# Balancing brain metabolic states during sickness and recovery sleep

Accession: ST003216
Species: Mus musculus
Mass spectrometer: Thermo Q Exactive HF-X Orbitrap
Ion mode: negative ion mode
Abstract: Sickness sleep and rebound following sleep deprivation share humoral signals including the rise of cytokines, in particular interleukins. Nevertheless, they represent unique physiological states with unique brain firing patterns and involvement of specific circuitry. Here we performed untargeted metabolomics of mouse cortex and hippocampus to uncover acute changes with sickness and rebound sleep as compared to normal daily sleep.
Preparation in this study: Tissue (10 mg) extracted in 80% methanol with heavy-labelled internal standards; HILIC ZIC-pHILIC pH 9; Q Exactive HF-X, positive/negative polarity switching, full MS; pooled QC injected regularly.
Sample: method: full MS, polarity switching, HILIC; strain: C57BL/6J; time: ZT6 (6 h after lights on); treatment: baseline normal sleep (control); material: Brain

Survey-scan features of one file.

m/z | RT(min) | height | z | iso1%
801.7681 | 15.85 | 1.5e5 | - | -
218.9204 | 15.87 | 2.8e6 | - | -
438.8483 | 15.87 | 2.6e6 | 1 | 3
636.7949 | 15.87 | 1.4e6 | - | -
427.8574 | 15.87 | 1.1e6 | - | -
658.7764 | 15.87 | 8.6e5 | - | -
537.8216 | 15.87 | 7.0e5 | - | -
317.8933 | 15.87 | 3.7e5 | - | -
647.7861 | 15.87 | 3.4e5 | - | -
812.7594 | 15.87 | 2.8e5 | - | -
713.7861 | 15.87 | 2.1e5 | - | -
856.7236 | 15.87 | 2.1e5 | - | -
724.7776 | 15.87 | 1.9e5 | - | -
878.7057 | 15.87 | 1.9e5 | - | -
306.9025 | 15.87 | 1.9e5 | - | -
449.8394 | 15.87 | 1.7e5 | - | -
477.8369 | 15.87 | 1.4e5 | - | -
166.9573 | 15.89 | 1.5e6 | - | -
184.9678 | 15.89 | 7.4e5 | - | -
680.7587 | 15.89 | 6.6e5 | - | -
548.8128 | 15.89 | 5.5e5 | - | -
570.7944 | 15.89 | 5.4e5 | - | -
559.8037 | 15.89 | 5.2e5 | - | -
328.8843 | 15.89 | 4.4e5 | - | -
669.7681 | 15.89 | 2.8e5 | - | -
757.7495 | 15.89 | 2.6e5 | - | -
691.7495 | 15.89 | 2.4e5 | - | -
768.7410 | 15.89 | 1.8e5 | - | -
900.6874 | 15.89 | 1.5e5 | - | -
801.7142 | 15.89 | 1.4e5 | - | -
779.7326 | 15.89 | 1.4e5 | - | -
460.8304 | 15.91 | 1.8e6 | - | -
359.8717 | 15.91 | 7.0e5 | - | -
471.8212 | 15.91 | 6.5e5 | - | -
500.8230 | 15.91 | 6.1e5 | - | -
478.8408 | 15.91 | 5.8e5 | - | -
603.7679 | 15.91 | 5.6e5 | - | -
581.7858 | 15.91 | 5.2e5 | - | -
566.7946 | 15.91 | 5.1e5 | - | -
702.7413 | 15.91 | 5.0e5 | - | -
339.8752 | 15.91 | 4.8e5 | - | -
592.7768 | 15.91 | 4.1e5 | - | -
724.7229 | 15.91 | 2.6e5 | - | -
713.7320 | 15.91 | 1.7e5 | - | -
823.7009 | 15.91 | 1.3e5 | - | -
324.8847 | 15.93 | 2.5e6 | - | -
298.9054 | 15.93 | 1.6e6 | - | -
392.8576 | 15.93 | 9.9e5 | - | -
403.8483 | 15.93 | 9.0e5 | - | -
291.8989 | 15.93 | 7.5e5 | - | -
535.7946 | 15.93 | 7.4e5 | - | -
414.8395 | 15.93 | 6.9e5 | - | -
280.9208 | 15.93 | 6.2e5 | - | -
482.8122 | 15.93 | 5.2e5 | - | -
524.8035 | 15.93 | 5.1e5 | - | -
544.8127 | 15.93 | 5.1e5 | - | -
412.8538 | 15.93 | 4.6e5 | - | -
350.8659 | 15.93 | 3.0e5 | - | -
656.7503 | 15.93 | 2.7e5 | - | -
282.8935 | 15.93 | 2.7e5 | - | -
667.7411 | 15.93 | 2.5e5 | - | -
606.7871 | 15.93 | 2.5e5 | - | -
493.8028 | 15.93 | 1.4e5 | - | -
467.8215 | 15.95 | 1.1e6 | - | -
335.8757 | 15.95 | 1.1e6 | - | -
456.8306 | 15.95 | 1.1e6 | - | -
478.8125 | 15.95 | 9.5e5 | - | -
599.7679 | 15.95 | 5.7e5 | - | -
588.7771 | 15.95 | 5.6e5 | - | -
546.7856 | 15.95 | 4.8e5 | - | -
610.7587 | 15.95 | 4.7e5 | - | -
342.8951 | 15.95 | 4.4e5 | - | -
377.8668 | 15.95 | 3.6e5 | - | -
652.7502 | 15.95 | 3.0e5 | - | -
386.8592 | 15.95 | 2.8e5 | - | -
769.7058 | 15.95 | 2.2e5 | - | -
641.7594 | 15.95 | 2.1e5 | - | -
513.8123 | 15.95 | 1.5e5 | - | -
645.7588 | 15.95 | 1.5e5 | - | -
430.8488 | 15.97 | 2.2e6 | - | -
236.9310 | 15.97 | 2.1e6 | - | -
388.8579 | 15.97 | 1.6e6 | - | -
531.7947 | 15.97 | 8.8e5 | - | -
520.8037 | 15.97 | 8.8e5 | - | -
637.7596 | 15.97 | 5.8e5 | - | -
690.7421 | 15.97 | 4.3e5 | - | -
573.7862 | 15.97 | 4.2e5 | - | -
663.7412 | 15.97 | 3.6e5 | - | -
630.7549 | 15.97 | 2.7e5 | - | -
106.0409 | 15.97 | 2.3e5 | - | -
445.8398 | 15.97 | 2.1e5 | - | -
577.7857 | 15.97 | 1.9e5 | - | -
80.9651 | 15.97 | 1.8e5 | - | -
589.7957 | 15.97 | 1.6e5 | - | -
280.8948 | 15.97 | 1.6e5 | - | -
747.7242 | 15.97 | 1.4e5 | - | -
664.0809 | 15.97 | 1.4e5 | - | -
393.8633 | 15.99 | 2.5e6 | - | -
364.8771 | 15.99 | 2.2e6 | - | -
452.8310 | 15.99 | 1.9e6 | - | -
584.7771 | 15.99 | 8.4e5 | - | -
631.7742 | 15.99 | 7.2e5 | - | -
604.7736 | 15.99 | 5.5e5 | - | -
302.8898 | 15.99 | 3.6e5 | - | -
672.7602 | 15.99 | 3.0e5 | - | -
646.7602 | 15.99 | 3.0e5 | - | -
498.8087 | 15.99 | 2.6e5 | - | -
562.7954 | 15.99 | 2.2e5 | - | -
427.3509 | 15.99 | 2.2e5 | - | -
732.7340 | 15.99 | 2.0e5 | - | -
374.3686 | 15.99 | 1.8e5 | 2 | 60
256.9177 | 15.99 | 1.5e5 | - | -
734.7234 | 15.99 | 1.4e5 | - | -
382.8724 | 15.99 | 1.4e5 | - | -
735.4029 | 15.99 | 1.4e5 | - | -
202.9525 | 15.99 | 1.4e5 | - | -
476.8270 | 15.99 | 1.3e5 | - | -
340.8812 | 16.00 | 1.9e6 | - | -
505.8129 | 16.00 | 1.4e6 | - | -
140.9780 | 16.00 | 1.2e6 | - | -
312.9141 | 16.00 | 4.5e5 | - | -
551.7912 | 16.00 | 4.4e5 | - | -
717.7423 | 16.00 | 3.6e5 | - | -
684.7563 | 16.00 | 3.3e5 | - | -
494.8226 | 16.00 | 2.7e5 | - | -
394.3650 | 16.00 | 2.0e5 | - | -
579.8107 | 16.00 | 1.8e5 | - | -
473.3286 | 16.00 | 1.6e5 | - | -
348.3872 | 16.00 | 1.6e5 | - | -
401.3691 | 16.00 | 1.5e5 | - | -
612.1171 | 16.00 | 1.4e5 | - | -
94.9902 | 16.02 | 2.6e6 | - | -
536.8134 | 16.02 | 1.3e6 | - | -
96.9882 | 16.02 | 1.2e6 | - | -
366.8628 | 16.02 | 8.2e5 | - | -
521.8229 | 16.02 | 7.5e5 | - | -
638.7783 | 16.02 | 5.8e5 | - | -
657.7556 | 16.02 | 4.5e5 | - | -
532.8138 | 16.02 | 3.2e5 | - | -
691.7618 | 16.02 | 2.8e5 | - | -
559.8144 | 16.02 | 2.6e5 | - | -
314.8997 | 16.02 | 2.3e5 | - | -
682.0815 | 16.02 | 2.0e5 | - | -
660.0906 | 16.02 | 2.0e5 | - | -
362.8765 | 16.02 | 1.9e5 | - | -
506.3144 | 16.02 | 1.8e5 | 2 | 48
710.7377 | 16.02 | 1.8e5 | - | -
790.7210 | 16.02 | 1.8e5 | - | -
824.7261 | 16.02 | 1.7e5 | - | -
717.4009 | 16.02 | 1.7e5 | - | -
447.3473 | 16.02 | 1.6e5 | - | -
533.7967 | 16.02 | 1.4e5 | - | -
294.9034 | 16.04 | 4.0e6 | 1 | 3
166.9573 | 16.04 | 3.6e6 | 1 | 3
373.8671 | 16.04 | 2.3e6 | 1 | 5
426.8492 | 16.04 | 2.2e6 | - | -
268.9242 | 16.04 | 2.2e6 | - | -
399.8487 | 16.04 | 2.0e6 | 1 | 7
184.9678 | 16.04 | 1.9e6 | - | -
347.8855 | 16.04 | 1.8e6 | - | -
446.8456 | 16.04 | 1.6e6 | - | -
479.8314 | 16.04 | 1.5e6 | - | -
558.7953 | 16.04 | 1.4e6 | - | -
440.8602 | 16.04 | 1.4e6 | 1 | 7
367.8818 | 16.04 | 1.3e6 | - | -
472.8271 | 16.04 | 1.3e6 | 1 | 9
525.8093 | 16.04 | 1.3e6 | - | -
664.7601 | 16.04 | 9.4e5 | - | -
206.9498 | 16.04 | 8.2e5 | - | -
611.7776 | 16.04 | 8.0e5 | - | -
585.7959 | 16.04 | 7.8e5 | - | -
506.8318 | 16.04 | 7.3e5 | - | -
287.8992 | 16.04 | 6.6e5 | - | -
578.7919 | 16.04 | 5.7e5 | - | -
499.8277 | 16.04 | 5.7e5 | - | -
612.7966 | 16.04 | 5.2e5 | - | -
600.7869 | 16.04 | 4.5e5 | - | -
605.7925 | 16.04 | 4.4e5 | - | -
272.9216 | 16.04 | 4.1e5 | - | -
743.7242 | 16.04 | 3.6e5 | - | -
441.8401 | 16.04 | 3.6e5 | - | -
234.9171 | 16.04 | 3.5e5 | - | -
546.8249 | 16.04 | 3.5e5 | - | -
145.9834 | 16.04 | 3.0e5 | - | -
629.4387 | 16.04 | 2.8e5 | - | -
744.7438 | 16.04 | 2.6e5 | - | -
683.7373 | 16.04 | 2.6e5 | - | -
711.7572 | 16.04 | 2.4e5 | - | -
759.7343 | 16.04 | 2.2e5 | - | -
796.7062 | 16.04 | 2.1e5 | - | -
706.7511 | 16.04 | 2.1e5 | - | -
338.8978 | 16.04 | 2.1e5 | - | -
700.0824 | 16.04 | 1.9e5 | - | -
526.3112 | 16.04 | 1.9e5 | - | -
695.4125 | 16.04 | 1.8e5 | - | -
394.8656 | 16.04 | 1.8e5 | - | -
627.7874 | 16.04 | 1.7e5 | - | -
784.0562 | 16.04 | 1.7e5 | - | -
484.8501 | 16.04 | 1.6e5 | - | -
718.7617 | 16.04 | 1.6e5 | - | -
